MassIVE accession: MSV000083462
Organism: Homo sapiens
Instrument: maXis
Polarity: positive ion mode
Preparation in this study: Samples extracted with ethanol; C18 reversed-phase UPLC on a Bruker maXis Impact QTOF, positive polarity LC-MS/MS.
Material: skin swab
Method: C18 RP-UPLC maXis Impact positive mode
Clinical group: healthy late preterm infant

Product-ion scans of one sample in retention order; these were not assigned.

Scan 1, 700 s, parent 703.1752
peaks = [
    (117.091, 38),
    (186.125, 36),
    (365.134, 100),
    (380.245, 37),
    (389.250, 38),
    (409.269, 66),
    (409.770, 76),
    (438.288, 81),
    (438.790, 32),
    (447.288, 51),
    (467.306, 38),
    (496.331, 46),
    (496.832, 38),
    (505.332, 42),
    (554.366, 34),
    (563.375, 39),
    (621.423, 32),
    (679.464, 56)
]

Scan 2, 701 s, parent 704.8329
peaks = [
    (117.091, 28),
    (313.202, 29),
    (365.137, 100),
    (380.246, 40),
    (389.252, 30),
    (409.264, 47),
    (409.766, 26),
    (438.289, 30),
    (447.293, 36),
    (467.308, 36),
    (467.813, 31),
    (496.331, 41),
    (505.334, 35),
    (525.850, 29),
    (554.371, 21),
    (563.377, 30),
    (621.414, 28),
    (679.463, 39)
]

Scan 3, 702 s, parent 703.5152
peaks = [
    (117.091, 38),
    (351.226, 36),
    (365.136, 80),
    (380.246, 75),
    (389.250, 71),
    (409.266, 74),
    (409.772, 35),
    (438.288, 71),
    (447.293, 62),
    (467.312, 100),
    (467.812, 43),
    (496.329, 66),
    (505.334, 52),
    (525.351, 43),
    (554.375, 41),
    (563.377, 60),
    (621.420, 65),
    (679.458, 64)
]

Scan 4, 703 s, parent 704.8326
peaks = [
    (117.091, 38),
    (175.136, 34),
    (186.125, 41),
    (365.138, 100),
    (380.247, 43),
    (389.252, 48),
    (409.266, 44),
    (409.768, 38),
    (438.289, 59),
    (447.295, 66),
    (467.310, 55),
    (496.332, 56),
    (505.336, 41),
    (525.352, 41),
    (563.375, 52),
    (621.419, 35),
    (679.459, 52),
    (680.466, 31)
]

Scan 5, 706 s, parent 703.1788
peaks = [
    (117.091, 37),
    (351.225, 42),
    (365.138, 43),
    (380.247, 40),
    (389.252, 56),
    (409.268, 67),
    (438.290, 100),
    (438.792, 40),
    (447.293, 65),
    (467.308, 76),
    (496.329, 69),
    (496.832, 33),
    (505.336, 50),
    (525.351, 38),
    (554.371, 32),
    (563.376, 61),
    (621.420, 54),
    (679.460, 65)
]

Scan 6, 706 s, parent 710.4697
peaks = [
    (174.073, 2),
    (209.032, 1),
    (232.120, 2),
    (249.060, 1),
    (365.137, 20),
    (366.138, 5),
    (447.297, 1),
    (539.285, 2),
    (563.379, 2),
    (706.147, 2),
    (706.484, 14),
    (706.819, 100),
    (707.047, 1),
    (707.151, 58),
    (707.241, 2),
    (707.486, 29),
    (707.816, 10),
    (708.156, 3)
]

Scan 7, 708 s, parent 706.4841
peaks = [
    (365.137, 8),
    (380.246, 4),
    (389.252, 5),
    (409.267, 5),
    (409.770, 4),
    (438.289, 8),
    (438.792, 4),
    (447.292, 6),
    (467.310, 6),
    (467.810, 3),
    (496.331, 6),
    (496.831, 3),
    (505.332, 5),
    (525.352, 5),
    (563.378, 4),
    (621.418, 4),
    (679.461, 5),
    (706.483, 100)
]

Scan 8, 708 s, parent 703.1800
peaks = [
    (117.091, 44),
    (351.226, 53),
    (365.136, 59),
    (380.246, 61),
    (389.253, 71),
    (409.266, 73),
    (409.770, 44),
    (438.290, 85),
    (438.789, 46),
    (447.293, 85),
    (467.310, 100),
    (496.332, 88),
    (505.337, 94),
    (525.350, 75),
    (554.371, 43),
    (563.375, 51),
    (621.423, 60),
    (679.459, 87)
]

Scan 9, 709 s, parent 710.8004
peaks = [
    (174.069, 4),
    (203.093, 3),
    (209.029, 3),
    (232.115, 4),
    (249.063, 3),
    (261.134, 3),
    (307.104, 5),
    (365.138, 35),
    (366.144, 11),
    (423.192, 3),
    (563.377, 4),
    (621.416, 3),
    (679.459, 3),
    (706.818, 18),
    (707.154, 100),
    (707.485, 65),
    (707.823, 23),
    (708.154, 5)
]

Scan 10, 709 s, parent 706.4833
peaks = [
    (365.138, 8),
    (380.247, 3),
    (389.252, 4),
    (409.268, 5),
    (438.289, 5),
    (438.793, 3),
    (447.294, 5),
    (467.307, 5),
    (467.811, 4),
    (496.331, 5),
    (505.337, 4),
    (525.355, 4),
    (525.848, 3),
    (563.377, 4),
    (621.417, 4),
    (679.461, 5),
    (680.467, 3),
    (706.483, 100)
]

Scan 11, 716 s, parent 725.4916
peaks = [
    (175.130, 6),
    (380.247, 9),
    (389.248, 8),
    (409.264, 8),
    (438.287, 7),
    (445.270, 6),
    (447.301, 8),
    (467.312, 12),
    (467.804, 6),
    (496.320, 7),
    (505.330, 7),
    (554.375, 6),
    (583.407, 7),
    (621.428, 8),
    (725.491, 100)
]

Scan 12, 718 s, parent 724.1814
peaks = [
    (215.147, 40),
    (302.204, 41),
    (313.201, 46),
    (380.242, 46),
    (380.748, 49),
    (409.267, 66),
    (409.766, 44),
    (438.293, 58),
    (438.790, 63),
    (447.305, 92),
    (467.311, 80),
    (467.808, 58),
    (505.335, 61),
    (554.376, 61),
    (583.387, 40),
    (679.455, 100)
]

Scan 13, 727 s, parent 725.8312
peaks = [
    (157.119, 1),
    (175.132, 1),
    (337.103, 1),
    (380.243, 1),
    (389.251, 1),
    (409.266, 2),
    (409.767, 1),
    (438.290, 1),
    (447.294, 1),
    (467.316, 3),
    (467.814, 1),
    (496.335, 1),
    (505.336, 1),
    (525.353, 1),
    (525.854, 2),
    (583.894, 1),
    (621.415, 1),
    (725.831, 100)
]

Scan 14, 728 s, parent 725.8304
peaks = [
    (117.090, 1),
    (175.136, 1),
    (186.125, 1),
    (351.227, 1),
    (380.246, 1),
    (380.749, 1),
    (389.250, 1),
    (409.268, 1),
    (438.288, 2),
    (438.792, 1),
    (467.302, 1),
    (496.331, 2),
    (496.823, 1),
    (525.345, 1),
    (525.854, 1),
    (554.369, 1),
    (621.419, 1),
    (725.830, 100)
]

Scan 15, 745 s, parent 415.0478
peaks = [
    (105.034, 26),
    (148.987, 2),
    (149.060, 100),
    (150.064, 12),
    (150.985, 10),
    (168.994, 6),
    (195.011, 7),
    (212.985, 13),
    (230.993, 4),
    (239.000, 23),
    (240.004, 2),
    (257.010, 3),
    (265.016, 4),
    (283.027, 24),
    (284.034, 2),
    (343.028, 2),
    (369.044, 2),
    (415.047, 2)
]
